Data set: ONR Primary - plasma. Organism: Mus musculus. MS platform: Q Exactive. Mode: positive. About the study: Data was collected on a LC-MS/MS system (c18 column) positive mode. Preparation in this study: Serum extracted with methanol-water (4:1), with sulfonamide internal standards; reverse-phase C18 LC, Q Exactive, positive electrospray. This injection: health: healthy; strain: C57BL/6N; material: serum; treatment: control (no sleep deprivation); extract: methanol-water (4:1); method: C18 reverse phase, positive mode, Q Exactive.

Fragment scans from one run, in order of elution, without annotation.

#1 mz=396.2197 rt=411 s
mz = np.array([72.937, 107.085, 331.134, 335.166, 337.182, 338.184, 355.193, 356.193, 376.194, 378.208, 379.210])
intensity = np.array([3, 4, 4, 37, 100, 10, 51, 3, 4, 38, 4])

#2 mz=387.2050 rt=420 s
mz = np.array([71.086, 95.085, 112.991, 267.162, 285.173, 285.205, 286.177, 303.184, 308.189, 326.200, 341.200, 348.287, 387.206])
intensity = np.array([3, 4, 3, 15, 100, 4, 4, 50, 24, 8, 16, 4, 12])

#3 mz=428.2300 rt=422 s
mz = np.array([69.034, 112.991, 131.002, 149.012, 267.163, 285.173, 286.176, 303.184, 304.187, 308.189, 309.193, 317.201, 326.200, 341.200, 359.211, 382.226, 387.206, 388.209])
intensity = np.array([4, 4, 4, 4, 16, 100, 6, 53, 4, 22, 4, 3, 11, 18, 3, 4, 35, 5])

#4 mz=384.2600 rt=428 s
mz = np.array([81.034, 84.960, 121.101, 337.894, 343.222, 344.143, 348.287, 349.291, 361.230])
intensity = np.array([5, 9, 4, 5, 46, 4, 100, 7, 5])

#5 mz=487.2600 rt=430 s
mz = np.array([73.029, 76.106, 449.287, 450.292, 450.346, 451.295])
intensity = np.array([5, 4, 100, 50, 6, 22])

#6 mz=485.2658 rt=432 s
mz = np.array([95.085, 152.110, 226.996, 349.316, 449.287, 450.290, 485.264])
intensity = np.array([3, 3, 3, 3, 100, 7, 12])

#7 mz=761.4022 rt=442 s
mz = np.array([87.044, 187.037, 269.153, 270.157, 291.135, 325.216, 326.219, 347.198, 351.157, 407.219, 761.403])
intensity = np.array([4, 3, 100, 9, 11, 96, 10, 6, 11, 14, 27])

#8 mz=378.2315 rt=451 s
mz = np.array([81.070, 95.086, 319.195, 337.205, 338.209, 355.216, 360.222, 378.231])
intensity = np.array([3, 8, 10, 100, 9, 36, 3, 28])

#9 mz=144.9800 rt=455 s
mz = np.array([62.929, 103.956, 121.966, 144.982])
intensity = np.array([23, 19, 100, 16])

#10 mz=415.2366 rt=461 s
mz = np.array([119.086, 295.194, 313.204, 331.215, 336.220, 369.232, 376.319, 377.322, 378.325, 415.241])
intensity = np.array([7, 11, 45, 14, 8, 7, 100, 52, 12, 3])

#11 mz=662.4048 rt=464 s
mz = np.array([57.070, 161.060, 217.122, 218.126, 261.148, 325.216])
intensity = np.array([7, 38, 100, 5, 6, 22])

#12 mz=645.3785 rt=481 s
mz = np.array([57.070, 161.060, 175.112, 177.091, 205.086, 217.122, 218.126, 261.148, 325.216, 326.220])
intensity = np.array([7, 38, 9, 3, 3, 100, 6, 26, 38, 3])

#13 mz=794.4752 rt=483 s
mz = np.array([161.060, 217.122, 325.216, 326.219])
intensity = np.array([5, 20, 100, 11])

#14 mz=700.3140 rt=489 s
mz = np.array([59.050, 89.060, 556.620, 659.286, 660.290, 700.315])
intensity = np.array([5, 3, 3, 100, 15, 10])

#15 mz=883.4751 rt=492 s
mz = np.array([59.927, 118.033, 205.198, 325.216, 326.220, 347.194, 348.202, 388.228, 391.228, 392.233, 466.518, 499.245, 883.473])
intensity = np.array([3, 4, 5, 100, 8, 12, 4, 6, 58, 6, 4, 5, 19])

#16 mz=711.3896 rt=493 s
mz = np.array([57.070, 161.060, 217.122, 218.126, 261.148, 391.226])
intensity = np.array([10, 60, 100, 7, 5, 13])

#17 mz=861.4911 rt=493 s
mz = np.array([161.060, 217.123, 218.126, 325.216, 391.226, 707.493])
intensity = np.array([50, 100, 4, 15, 17, 3])

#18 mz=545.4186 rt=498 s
mz = np.array([83.085, 95.086, 104.107, 184.073, 245.301, 279.887, 325.660, 424.705, 431.747, 545.421])
intensity = np.array([8, 8, 7, 11, 8, 7, 10, 8, 9, 100])

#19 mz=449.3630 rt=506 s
mz = np.array([57.070, 67.055, 69.070, 81.070, 83.086, 93.070, 95.086, 107.086, 109.101, 119.085, 121.101, 131.085, 389.342, 395.331, 403.356, 413.341, 431.352, 449.367])
intensity = np.array([34, 37, 39, 47, 32, 49, 72, 40, 38, 39, 41, 32, 38, 32, 28, 100, 82, 95])

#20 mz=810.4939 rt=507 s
mz = np.array([57.070, 161.060, 217.122, 218.126, 253.086, 261.148, 309.148, 365.211, 473.305])
intensity = np.array([4, 27, 100, 7, 3, 11, 8, 3, 5])

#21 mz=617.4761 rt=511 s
mz = np.array([59.050, 72.891, 99.861, 107.076, 154.933, 521.933, 528.154, 599.461, 617.478])
intensity = np.array([20, 5, 4, 5, 6, 5, 5, 7, 100])

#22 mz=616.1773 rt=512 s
mz = np.array([53.936, 54.961, 59.050, 135.117, 153.977, 595.536, 616.177])
intensity = np.array([14, 15, 35, 16, 15, 19, 100])

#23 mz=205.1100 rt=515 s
mz = np.array([72.937, 113.964, 127.979, 131.974, 154.990])
intensity = np.array([8, 100, 3, 29, 29])

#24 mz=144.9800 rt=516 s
mz = np.array([62.929, 103.956, 121.966, 144.982])
intensity = np.array([22, 24, 100, 14])

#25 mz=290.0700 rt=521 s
mz = np.array([83.093, 121.966, 125.998, 139.923, 144.983, 149.013, 150.993, 163.018, 166.970, 222.001, 245.016, 265.044, 267.058, 288.061, 290.074])
intensity = np.array([3, 14, 13, 5, 3, 4, 6, 17, 14, 5, 4, 26, 100, 4, 45])

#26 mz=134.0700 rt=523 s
mz = np.array([80.996, 89.002, 90.001, 91.001, 93.045, 97.009, 98.007, 99.006, 100.006, 101.011, 102.010, 112.018, 113.017, 114.016, 119.957, 120.958, 121.966, 134.071])
intensity = np.array([4, 14, 79, 23, 5, 6, 5, 27, 8, 12, 7, 8, 33, 10, 17, 4, 7, 100])

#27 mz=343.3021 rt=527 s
mz = np.array([69.070, 75.026, 83.086, 93.037, 116.053, 169.954, 173.136, 256.882, 283.262, 343.304])
intensity = np.array([5, 53, 5, 100, 38, 4, 4, 4, 6, 5])

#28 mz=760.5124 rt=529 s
mz = np.array([59.050, 148.004, 184.073, 395.255, 502.259])
intensity = np.array([14, 100, 19, 4, 10])

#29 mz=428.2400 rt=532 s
mz = np.array([73.048, 90.076, 91.057, 103.956, 121.966, 134.009, 144.982, 162.969, 194.960, 205.029, 219.043, 354.095, 397.273])
intensity = np.array([6, 5, 6, 10, 88, 5, 100, 7, 6, 6, 8, 6, 6])

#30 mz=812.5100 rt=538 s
mz = np.array([59.050, 117.090, 161.059, 162.865, 184.073, 217.123, 233.925, 261.149, 325.216, 518.896, 562.648, 729.249])
intensity = np.array([25, 8, 13, 5, 41, 100, 5, 8, 93, 5, 6, 7])

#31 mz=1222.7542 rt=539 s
mz = np.array([161.060, 177.091, 217.122, 218.126, 261.148, 325.216, 326.219, 367.226])
intensity = np.array([28, 4, 100, 4, 16, 62, 6, 4])

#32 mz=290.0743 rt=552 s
mz = np.array([121.966, 139.922, 151.123, 163.018, 166.970, 199.763, 252.797, 265.043, 267.058, 290.075])
intensity = np.array([37, 5, 7, 9, 6, 5, 6, 24, 100, 34])

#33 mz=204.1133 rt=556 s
mz = np.array([72.937, 113.964, 131.974, 154.990])
intensity = np.array([8, 100, 29, 30])

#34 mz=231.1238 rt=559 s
mz = np.array([148.087, 149.071, 149.082, 172.087, 173.083, 174.127, 189.114, 190.097, 190.111, 191.093, 209.850, 213.116, 231.121])
intensity = np.array([58, 25, 40, 7, 7, 13, 43, 36, 11, 9, 7, 7, 100])

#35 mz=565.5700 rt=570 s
mz = np.array([81.070, 85.065, 89.902, 94.068, 281.295, 282.279, 283.279, 299.305, 309.326, 310.309, 327.336])
intensity = np.array([7, 5, 4, 5, 31, 87, 7, 21, 26, 100, 11])

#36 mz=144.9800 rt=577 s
mz = np.array([62.929, 103.956, 121.966, 144.982])
intensity = np.array([22, 18, 100, 18])

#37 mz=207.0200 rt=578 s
mz = np.array([115.964, 116.972, 129.980, 133.975, 156.991, 165.991, 184.001, 207.018])
intensity = np.array([100, 5, 3, 21, 20, 6, 8, 5])

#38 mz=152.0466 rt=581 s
mz = np.array([78.999, 88.004, 89.002, 95.012, 97.010, 98.007, 100.014, 109.015, 111.020, 112.018, 115.964, 116.972, 117.959, 133.975, 138.980])
intensity = np.array([6, 84, 21, 5, 24, 5, 8, 3, 100, 26, 16, 4, 4, 10, 9])

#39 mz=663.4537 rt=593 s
mz = np.array([57.034, 57.070, 59.050, 59.074, 115.964, 117.091, 124.828, 130.852, 154.069, 206.005, 327.078, 358.384, 383.141, 439.204, 495.266, 496.271, 551.328, 607.393])
intensity = np.array([9, 33, 62, 5, 9, 8, 6, 6, 7, 9, 27, 7, 46, 60, 100, 15, 38, 9])

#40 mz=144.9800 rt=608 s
mz = np.array([62.929, 103.956, 121.966, 144.982])
intensity = np.array([23, 16, 100, 23])

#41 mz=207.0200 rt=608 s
mz = np.array([115.964, 116.972, 129.980, 133.975, 156.991, 165.991, 184.001, 207.018])
intensity = np.array([100, 5, 3, 20, 22, 6, 9, 5])

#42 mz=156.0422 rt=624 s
mz = np.array([73.954, 74.097, 74.938, 91.001, 91.964, 92.948, 100.005, 112.012, 113.964, 114.017, 114.091, 115.964, 121.957, 129.980, 130.063, 132.990, 133.975, 156.042])
intensity = np.array([11, 17, 22, 14, 3, 5, 3, 3, 3, 21, 3, 67, 3, 3, 12, 8, 16, 100])

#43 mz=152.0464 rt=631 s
mz = np.array([78.999, 83.048, 88.004, 89.002, 95.012, 97.010, 98.007, 100.015, 109.015, 111.020, 112.018, 115.964, 116.972, 117.959, 133.975, 138.980, 139.988])
intensity = np.array([6, 6, 92, 22, 6, 29, 7, 9, 10, 100, 24, 18, 7, 4, 12, 10, 4])

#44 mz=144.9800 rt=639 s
mz = np.array([62.929, 103.956, 121.966, 144.982])
intensity = np.array([23, 14, 100, 23])

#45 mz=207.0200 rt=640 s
mz = np.array([115.964, 116.972, 133.975, 156.991, 165.991, 184.001, 207.018])
intensity = np.array([100, 5, 20, 21, 7, 9, 5])

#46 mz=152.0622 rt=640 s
mz = np.array([78.999, 83.048, 88.004, 89.002, 95.012, 97.010, 98.007, 100.015, 109.015, 111.020, 112.018, 115.964, 116.972, 117.960, 133.975, 138.980, 139.988])
intensity = np.array([5, 6, 87, 20, 6, 28, 7, 8, 9, 100, 25, 17, 8, 4, 10, 9, 3])

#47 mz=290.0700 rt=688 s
mz = np.array([115.965, 125.997, 166.970, 198.055, 265.045, 267.058])
intensity = np.array([6, 26, 11, 8, 14, 100])

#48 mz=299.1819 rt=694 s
mz = np.array([63.047, 67.908, 95.954, 102.997, 115.965, 121.957, 139.968, 192.144, 235.896, 253.177, 258.913, 267.965, 299.182])
intensity = np.array([5, 6, 6, 6, 9, 13, 7, 7, 8, 11, 8, 7, 100])

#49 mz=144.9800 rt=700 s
mz = np.array([62.929, 103.956, 121.966, 144.982])
intensity = np.array([22, 18, 100, 17])

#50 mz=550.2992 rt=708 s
mz = np.array([90.977, 120.966, 158.964, 164.008, 226.951, 277.910])
intensity = np.array([100, 4, 41, 4, 38, 8])
